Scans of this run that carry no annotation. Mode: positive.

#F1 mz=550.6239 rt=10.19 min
| mz | RA |
| :-: | :-: |
| 550.6297 | 999 |
| 494.0441 | 9 |
| 486.9562 | 7 |
| 480.8745 | 7 |
| 449.3878 | 9 |
| 385.1128 | 13 |
| 326.9956 | 6 |
| 323.1433 | 6 |
| 317.0308 | 6 |
| 299.3416 | 10 |
| 298.3472 | 44 |
| 298.2690 | 6 |
| 298.2097 | 11 |
| 296.3304 | 15 |
| 276.9623 | 10 |
| 274.2943 | 7 |
| 268.9942 | 6 |
| 263.9548 | 9 |
| 253.9667 | 7 |
| 252.8774 | 7 |
| 243.9364 | 7 |
| 243.2998 | 8 |
| 237.1065 | 6 |
| 227.1309 | 7 |
| 226.9504 | 18 |
| 195.9742 | 6 |
| 168.0842 | 6 |
| 133.9463 | 10 |

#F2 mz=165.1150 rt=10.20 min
| mz | RA |
| :-: | :-: |
| 165.1143 | 366 |
| 149.0838 | 77 |
| 148.0700 | 62 |
| 141.0586 | 72 |
| 135.0909 | 95 |
| 125.0701 | 72 |
| 124.0872 | 999 |
| 120.0787 | 54 |
| 84.0433 | 72 |

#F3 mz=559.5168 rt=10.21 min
| mz | RA |
| :-: | :-: |
| 559.5099 | 999 |
| 557.4956 | 70 |
| 557.4304 | 60 |
| 534.4959 | 60 |
| 515.3183 | 64 |
| 495.2282 | 53 |
| 464.9118 | 55 |
| 457.2750 | 82 |
| 448.8828 | 80 |
| 421.2510 | 51 |
| 356.9359 | 53 |
| 339.0429 | 57 |
| 295.9072 | 55 |
| 287.9622 | 55 |
| 287.0200 | 47 |
| 286.9945 | 57 |
| 275.0568 | 47 |
| 256.9629 | 60 |
| 226.9496 | 277 |
| 216.9205 | 84 |
| 187.1427 | 53 |
| 177.0079 | 47 |
| 158.9659 | 275 |
| 148.0117 | 49 |
| 137.0515 | 80 |
| 106.9683 | 68 |
| 90.9782 | 90 |
| 87.0409 | 53 |

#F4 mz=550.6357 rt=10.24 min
| mz | RA |
| :-: | :-: |
| 550.6295 | 999 |
| 548.9648 | 10 |
| 548.6304 | 7 |
| 548.3659 | 9 |
| 547.4859 | 7 |
| 532.8905 | 10 |
| 523.9829 | 12 |
| 484.2743 | 7 |
| 481.2213 | 14 |
| 430.9771 | 7 |
| 379.8687 | 8 |
| 362.9194 | 7 |
| 345.1844 | 17 |
| 339.0558 | 8 |
| 299.3491 | 10 |
| 299.0018 | 8 |
| 298.3474 | 102 |
| 296.3319 | 9 |
| 277.9519 | 7 |
| 276.0392 | 9 |
| 258.0258 | 10 |
| 226.9503 | 8 |
| 185.9352 | 12 |
| 158.9647 | 8 |
| 121.1027 | 16 |
| 101.0972 | 9 |
| 87.0466 | 9 |
| 80.9502 | 8 |

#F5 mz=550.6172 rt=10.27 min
| mz | RA |
| :-: | :-: |
| 548.6199 | 59 |
| 548.3427 | 102 |
| 546.6611 | 69 |
| 545.6995 | 66 |
| 544.2932 | 69 |
| 534.5636 | 64 |
| 480.1875 | 74 |
| 415.9967 | 81 |
| 411.1532 | 83 |
| 393.1815 | 62 |
| 384.9775 | 57 |
| 381.0613 | 71 |
| 368.0983 | 62 |
| 349.0251 | 59 |
| 326.9489 | 57 |
| 315.2926 | 74 |
| 299.3553 | 176 |
| 299.3073 | 57 |
| 298.3504 | 999 |
| 296.3357 | 85 |
| 268.2872 | 59 |
| 243.9424 | 90 |
| 229.1404 | 83 |
| 226.9514 | 85 |
| 200.9507 | 62 |
| 197.0271 | 57 |
| 90.9767 | 71 |
| 81.0298 | 83 |

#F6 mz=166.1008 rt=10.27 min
| mz | RA |
| :-: | :-: |
| 166.0985 | 999 |
| 150.9817 | 30 |
| 149.0891 | 44 |
| 148.0874 | 33 |
| 136.1091 | 35 |
| 126.0572 | 23 |
| 125.0757 | 125 |
| 124.0865 | 569 |
| 123.0927 | 22 |
| 122.0750 | 25 |
| 121.0867 | 38 |
| 84.0485 | 61 |
| 81.0433 | 26 |

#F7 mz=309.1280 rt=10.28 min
| mz | RA |
| :-: | :-: |
| 309.1298 | 999 |
| 307.1882 | 108 |
| 281.1834 | 40 |
| 252.1363 | 44 |
| 244.9783 | 40 |
| 218.1344 | 40 |
| 200.1882 | 85 |
| 198.0547 | 52 |
| 175.0103 | 46 |
| 172.9922 | 79 |
| 171.0216 | 35 |
| 140.9752 | 60 |
| 97.0668 | 54 |
| 90.9751 | 186 |

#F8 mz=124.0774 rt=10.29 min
| mz | RA |
| :-: | :-: |
| 112.0485 | 343 |
| 111.9999 | 685 |
| 84.0442 | 485 |
| 83.0620 | 999 |
| 82.9383 | 385 |

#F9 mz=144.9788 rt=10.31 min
| mz | RA |
| :-: | :-: |
| 131.9621 | 119 |
| 123.9650 | 29 |
| 121.9663 | 999 |

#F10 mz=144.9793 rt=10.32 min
| mz | RA |
| :-: | :-: |
| 144.9824 | 226 |
| 131.9616 | 125 |
| 123.9669 | 40 |
| 121.9661 | 999 |

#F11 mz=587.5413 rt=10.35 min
| mz | RA |
| :-: | :-: |
| 584.3638 | 203 |
| 584.2370 | 203 |
| 542.0798 | 218 |
| 522.9966 | 242 |
| 521.3156 | 203 |
| 503.9525 | 187 |
| 494.8998 | 367 |
| 436.9970 | 195 |
| 422.1898 | 195 |
| 389.2242 | 187 |
| 385.1725 | 226 |
| 372.9598 | 211 |
| 354.8855 | 281 |
| 350.9546 | 195 |
| 318.9966 | 195 |
| 254.9890 | 172 |
| 249.1117 | 242 |
| 235.9624 | 242 |
| 227.9553 | 234 |
| 226.9527 | 999 |
| 226.9052 | 179 |
| 221.1174 | 211 |
| 196.9726 | 226 |
| 195.9745 | 258 |
| 170.0396 | 226 |
| 158.0349 | 242 |
| 132.9870 | 398 |
| 127.0907 | 195 |

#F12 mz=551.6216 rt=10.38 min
| mz | RA |
| :-: | :-: |
| 549.9302 | 82 |
| 548.5409 | 113 |
| 545.4622 | 82 |
| 542.6637 | 131 |
| 510.9856 | 93 |
| 481.0030 | 86 |
| 463.2829 | 120 |
| 428.1086 | 113 |
| 416.9853 | 96 |
| 404.3257 | 113 |
| 384.2151 | 89 |
| 323.1314 | 124 |
| 299.3497 | 282 |
| 298.3475 | 999 |
| 296.3306 | 141 |
| 293.1368 | 106 |
| 277.1565 | 161 |
| 246.1209 | 120 |
| 234.9720 | 100 |
| 226.9181 | 86 |
| 217.9458 | 86 |
| 217.9254 | 100 |
| 216.9235 | 220 |
| 187.0376 | 110 |
| 158.9608 | 86 |
| 107.9698 | 100 |
| 90.9812 | 110 |
| 82.9407 | 89 |

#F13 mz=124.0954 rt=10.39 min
| mz | RA |
| :-: | :-: |
| 119.1264 | 400 |
| 107.0597 | 616 |
| 92.9083 | 549 |
| 83.0656 | 999 |

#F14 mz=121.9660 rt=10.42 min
| mz | RA |
| :-: | :-: |
| 121.9664 | 999 |
| 112.0429 | 108 |
| 81.0452 | 101 |

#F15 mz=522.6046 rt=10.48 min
| mz | RA |
| :-: | :-: |
| 519.2340 | 166 |
| 519.1882 | 159 |
| 457.1267 | 178 |
| 438.9593 | 178 |
| 433.0025 | 337 |
| 430.9668 | 166 |
| 386.9893 | 239 |
| 331.9393 | 159 |
| 322.9027 | 178 |
| 320.7995 | 215 |
| 317.1579 | 172 |
| 316.9891 | 343 |
| 298.3574 | 178 |
| 273.1557 | 209 |
| 270.3216 | 202 |
| 259.2035 | 153 |
| 248.9259 | 178 |
| 231.0955 | 159 |
| 226.9513 | 429 |
| 218.9170 | 386 |
| 216.9243 | 999 |
| 190.9004 | 270 |
| 175.0347 | 153 |
| 148.9321 | 172 |
| 129.1673 | 221 |
| 126.9386 | 184 |
| 123.0468 | 153 |
| 90.9774 | 178 |

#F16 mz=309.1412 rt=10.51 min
| mz | RA |
| :-: | :-: |
| 307.1594 | 611 |
| 307.1177 | 428 |
| 263.9571 | 999 |
| 251.1243 | 387 |
| 241.9389 | 510 |
| 240.9709 | 489 |
| 213.9827 | 510 |
| 191.0630 | 550 |
| 188.0837 | 387 |
| 179.0680 | 346 |
| 175.0303 | 428 |
| 172.9753 | 714 |
| 172.1260 | 448 |
| 171.0016 | 489 |
| 157.9924 | 448 |
| 131.1276 | 632 |

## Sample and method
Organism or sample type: Homo sapiens
Acquired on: impact
Method: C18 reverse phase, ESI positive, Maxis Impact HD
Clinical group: healthy
Time: day 2
Extract: ethanol-water (9:1)
Material: feces
Project: Malawi Legume Study
